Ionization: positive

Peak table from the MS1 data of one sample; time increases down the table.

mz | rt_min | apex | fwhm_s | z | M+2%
186.959 | 3.75 | 4.1e1 | 5 | - | -
113.967 | 3.75 | 3.8e1 | 14 | - | -
101.046 | 3.75 | 1.0e1 | 7 | - | -
111.024 | 3.76 | 6.4e1 | 15 | - | -
128.951 | 3.76 | 3.4e1 | 3 | - | -
175.043 | 3.81 | 3.0e0 | 4 | - | -
182.986 | 3.81 | 1.6e1 | 4 | - | -
159.973 | 3.82 | 1.1e1 | 5 | - | -
1164.273 | 3.86 | 1.3e1 | 3 | - | -
1199.172 | 3.87 | 5.0e1 | 2 | - | -
598.133 | 3.87 | 9.2e0 | 4 | - | -
1183.263 | 3.88 | 6.2e1 | 4 | - | -
110.020 | 3.88 | 1.8e1 | 6 | - | -
141.964 | 3.90 | 4.8e1 | 3 | - | -
113.966 | 3.90 | 3.3e1 | 5 | - | -
102.017 | 3.90 | 1.0e1 | 5 | - | -
112.013 | 3.91 | 1.4e1 | 4 | - | -
100.521 | 3.92 | 5.1e0 | 6 | - | -
635.153 | 3.92 | 5.6e1 | 3 | - | -
147.047 | 3.92 | 6.8e0 | 5 | - | -
667.100 | 3.94 | 6.8e1 | 5 | - | -
516.152 | 3.94 | 2.2e1 | 4 | - | -
764.028 | 3.96 | 6.1e0 | 2 | - | -
757.228 | 3.97 | 6.7e1 | 5 | - | -
158.005 | 3.97 | 3.6e1 | 6 | - | -
171.996 | 3.97 | 1.5e1 | 3 | - | -
130.969 | 3.99 | 7.2e1 | 21 | - | -
112.516 | 3.99 | 4.1e0 | 5 | - | -
143.962 | 4.02 | 1.6e1 | 6 | - | -
241.884 | 4.02 | 8.1e0 | 2 | - | -
209.158 | 4.03 | 4.8e1 | 3 | - | -
129.041 | 4.03 | 1.0e1 | 5 | - | -
643.144 | 4.03 | 1.6e1 | 5 | - | -
141.961 | 4.04 | 5.6e1 | 7 | - | -
156.966 | 4.06 | 1.5e1 | 6 | - | -
149.959 | 4.06 | 1.2e1 | 6 | - | -
569.274 | 4.06 | 8.1e0 | 5 | - | -
114.972 | 4.07 | 8.1e0 | 3 | - | -
925.201 | 4.08 | 5.3e1 | 3 | - | -
102.087 | 4.08 | 8.1e0 | 5 | - | -
143.968 | 4.10 | 1.6e1 | 6 | - | -
447.089 | 4.13 | 2.5e1 | 3 | - | -
592.663 | 4.16 | 2.9e1 | 4 | - | -
158.005 | 4.17 | 2.6e1 | 5 | - | -
594.140 | 4.17 | 2.6e1 | 4 | - | -
594.632 | 4.17 | 1.6e1 | 4 | - | -
111.023 | 4.20 | 6.4e1 | 19 | - | -
186.963 | 4.21 | 6.0e1 | 8 | - | -
141.964 | 4.21 | 5.1e1 | 6 | - | -
130.014 | 4.21 | 1.1e1 | 4 | - | -
581.129 | 4.21 | 8.1e0 | 5 | - | -
169.989 | 4.21 | 6.1e0 | 5 | - | -
114.969 | 4.24 | 8.1e0 | 4 | - | -
140.995 | 4.24 | 5.1e0 | 2 | - | -
130.971 | 4.25 | 7.3e1 | 3 | - | -
113.963 | 4.25 | 2.5e1 | 4 | - | -
102.025 | 4.25 | 1.0e1 | 6 | - | -
111.026 | 4.26 | 5.7e1 | 6 | - | -
100.513 | 4.26 | 7.3e0 | 4 | - | -
622.101 | 4.30 | 2.8e1 | 4 | - | -
112.018 | 4.31 | 2.1e1 | 6 | - | -
182.990 | 4.34 | 1.3e1 | 4 | - | -
186.959 | 4.36 | 4.4e1 | 10 | - | -
113.971 | 4.36 | 3.1e1 | 3 | - | -
129.043 | 4.36 | 1.3e1 | 11 | - | -
130.019 | 4.38 | 6.1e0 | 5 | - | -
179.076 | 4.39 | 4.7e1 | 3 | - | -
110.020 | 4.39 | 2.0e1 | 5 | - | -
141.964 | 4.40 | 5.1e1 | 4 | - | -
197.075 | 4.40 | 3.6e1 | 3 | - | -
820.201 | 4.41 | 1.8e1 | 3 | - | -
110.017 | 4.46 | 2.0e1 | 6 | - | -
130.970 | 4.46 | 7.8e1 | 7 | - | -
202.091 | 4.48 | 4.0e1 | 2 | - | -
156.970 | 4.55 | 1.9e1 | 6 | - | -
119.057 | 4.55 | 1.2e1 | 5 | - | -
112.018 | 4.56 | 2.9e1 | 11 | - | -
143.967 | 4.56 | 1.2e1 | 6 | - | -
186.961 | 4.57 | 6.0e1 | 7 | - | -
111.986 | 4.57 | 1.2e1 | 4 | - | -
594.233 | 4.59 | 1.6e1 | 4 | - | -
756.334 | 4.60 | 4.1e1 | 4 | - | -
102.026 | 4.61 | 9.1e0 | 7 | - | -
113.968 | 4.63 | 3.8e1 | 6 | - | -
137.065 | 4.65 | 2.5e1 | 3 | - | -
670.141 | 4.65 | 2.0e1 | 4 | - | -
577.177 | 4.67 | 4.3e1 | 4 | - | -
112.513 | 4.68 | 6.1e0 | 4 | - | -
157.999 | 4.68 | 2.5e1 | 4 | - | -
149.960 | 4.70 | 1.2e1 | 5 | - | -
141.963 | 4.72 | 5.6e1 | 22 | - | -
102.029 | 4.72 | 1.4e1 | 2 | - | -
158.012 | 4.74 | 3.0e1 | 5 | - | -
112.018 | 4.79 | 2.7e1 | 9 | - | -
241.876 | 4.79 | 9.1e0 | 3 | - | -
113.964 | 4.80 | 3.7e1 | 9 | - | -
172.977 | 4.80 | 1.0e1 | 2 | - | -
115.964 | 4.81 | 1.0e1 | 3 | - | -
171.998 | 4.82 | 2.4e1 | 6 | - | -
375.011 | 4.83 | 6.7e1 | 3 | - | -
764.202 | 4.85 | 5.9e1 | 5 | - | -
744.470 | 4.86 | 2.3e1 | 4 | - | -
798.164 | 4.88 | 6.7e1 | 4 | - | -
171.992 | 4.88 | 1.6e1 | 5 | - | -
648.119 | 4.89 | 4.2e1 | 3 | - | -
347.066 | 4.90 | 4.4e1 | 3 | - | -
141.956 | 4.91 | 3.4e1 | 4 | - | -
463.113 | 4.93 | 3.0e1 | 4 | - | -
509.103 | 4.93 | 1.6e1 | 4 | - | -
113.963 | 4.97 | 3.6e1 | 5 | - | -
102.016 | 4.97 | 1.1e1 | 4 | - | -
111.979 | 4.97 | 7.1e0 | 3 | - | -
102.040 | 4.98 | 8.8e0 | 4 | - | -
347.063 | 5.00 | 3.3e1 | 5 | - | -
114.968 | 5.00 | 1.1e1 | 3 | - | -
157.999 | 5.01 | 2.1e1 | 5 | - | -
143.965 | 5.01 | 1.3e1 | 5 | - | -
595.134 | 5.02 | 2.4e1 | 3 | - | -
100.523 | 5.02 | 1.0e1 | 6 | - | -
186.962 | 5.03 | 7.9e1 | 12 | - | -
100.504 | 5.05 | 1.4e1 | 6 | - | -
159.975 | 5.07 | 1.9e1 | 7 | - | -
579.173 | 5.10 | 5.3e1 | 4 | - | -
112.017 | 5.10 | 3.2e1 | 3 | - | -
100.511 | 5.10 | 1.5e1 | 4 | - | -
128.952 | 5.11 | 4.1e1 | 6 | - | -
101.045 | 5.12 | 1.1e1 | 3 | - | -
113.966 | 5.15 | 4.5e1 | 12 | - | -
158.007 | 5.17 | 3.0e1 | 3 | - | -
112.024 | 5.18 | 2.8e1 | 4 | - | -
171.995 | 5.18 | 2.4e1 | 7 | - | -
130.007 | 5.19 | 1.0e1 | 5 | - | -
156.971 | 5.20 | 1.8e1 | 3 | - | -
743.248 | 5.23 | 1.6e1 | 5 | - | -
182.999 | 5.23 | 1.6e1 | 4 | - | -
401.154 | 5.24 | 1.6e1 | 4 | - | -
102.019 | 5.24 | 1.5e1 | 6 | - | -
100.504 | 5.25 | 1.3e1 | 7 | - | -
110.019 | 5.26 | 2.8e1 | 4 | - | -
115.971 | 5.27 | 9.1e0 | 6 | - | -
187.962 | 5.28 | 6.1e0 | 4 | - | -
169.981 | 5.28 | 1.4e1 | 7 | - | -
159.959 | 5.28 | 1.4e1 | 7 | - | -
354.101 | 5.29 | 4.2e1 | 3 | - | -
523.229 | 5.29 | 1.1e1 | 4 | - | -
211.091 | 5.34 | 1.1e1 | 4 | - | -
507.116 | 5.34 | 7.1e1 | 4 | - | -
133.104 | 5.35 | 3.6e1 | 4 | - | -
141.965 | 5.36 | 5.0e1 | 7 | - | -
285.070 | 5.36 | 6.1e0 | 3 | - | -
199.997 | 5.37 | 1.2e1 | 3 | - | -
115.972 | 5.44 | 7.1e0 | 4 | - | -
159.966 | 5.45 | 2.2e1 | 4 | - | -
102.017 | 5.45 | 1.2e1 | 4 | - | -
141.960 | 5.45 | 4.8e1 | 5 | - | -
128.958 | 5.47 | 5.6e1 | 9 | - | -
743.214 | 5.48 | 7.1e0 | 5 | - | -
202.965 | 5.48 | 5.3e0 | 3 | - | -
113.967 | 5.51 | 4.5e1 | 14 | - | -
187.957 | 5.51 | 6.5e0 | 5 | - | -
130.003 | 5.52 | 1.0e1 | 6 | - | -
151.963 | 5.53 | 7.7e0 | 4 | - | -
101.042 | 5.53 | 5.1e0 | 4 | - | -
711.177 | 5.54 | 6.9e1 | 4 | - | -
171.987 | 5.54 | 2.1e1 | 6 | - | -
491.129 | 5.54 | 1.6e1 | 3 | - | -
119.044 | 5.56 | 5.1e0 | 4 | - | -
113.963 | 5.56 | 3.2e1 | 5 | - | -
836.285 | 5.56 | 8.1e0 | 3 | - | -
101.042 | 5.56 | 5.1e0 | 4 | - | -
159.965 | 5.57 | 1.7e1 | 5 | - | -
130.011 | 5.58 | 1.3e1 | 4 | - | -
100.512 | 5.59 | 1.7e1 | 6 | - | -
141.963 | 5.60 | 5.0e1 | 5 | - | -
147.963 | 5.62 | 7.1e0 | 5 | - | -
143.035 | 5.62 | 6.1e0 | 4 | - | -
139.024 | 5.63 | 1.1e1 | 5 | - | -
157.043 | 5.63 | 7.7e0 | 3 | - | -
110.018 | 5.65 | 3.8e1 | 11 | - | -
184.992 | 5.65 | 2.9e1 | 7 | - | -
772.218 | 5.65 | 1.3e1 | 3 | - | -
112.016 | 5.66 | 4.2e1 | 5 | - | -
100.505 | 5.66 | 1.1e1 | 6 | - | -
429.117 | 5.67 | 1.6e1 | 3 | - | -
130.014 | 5.67 | 1.4e1 | 4 | - | -
155.010 | 5.68 | 1.4e1 | 6 | - | -
143.046 | 5.68 | 9.7e0 | 5 | - | -
568.157 | 5.69 | 3.1e1 | 3 | - | -
114.972 | 5.70 | 1.0e1 | 5 | - | -
159.964 | 5.72 | 2.4e1 | 8 | - | -
128.956 | 5.75 | 4.7e1 | 11 | - | -
113.030 | 5.77 | 5.9e0 | 3 | - | -
115.971 | 5.78 | 6.1e0 | 5 | - | -
169.976 | 5.79 | 1.5e1 | 6 | - | -
101.045 | 5.79 | 1.2e1 | 5 | - | -
100.510 | 5.80 | 1.6e1 | 4 | - | -
614.319 | 5.81 | 8.1e0 | 4 | - | -
131.973 | 5.83 | 5.1e0 | 6 | - | -
113.968 | 5.83 | 4.1e1 | 10 | - | -
112.016 | 5.84 | 4.8e1 | 6 | - | -
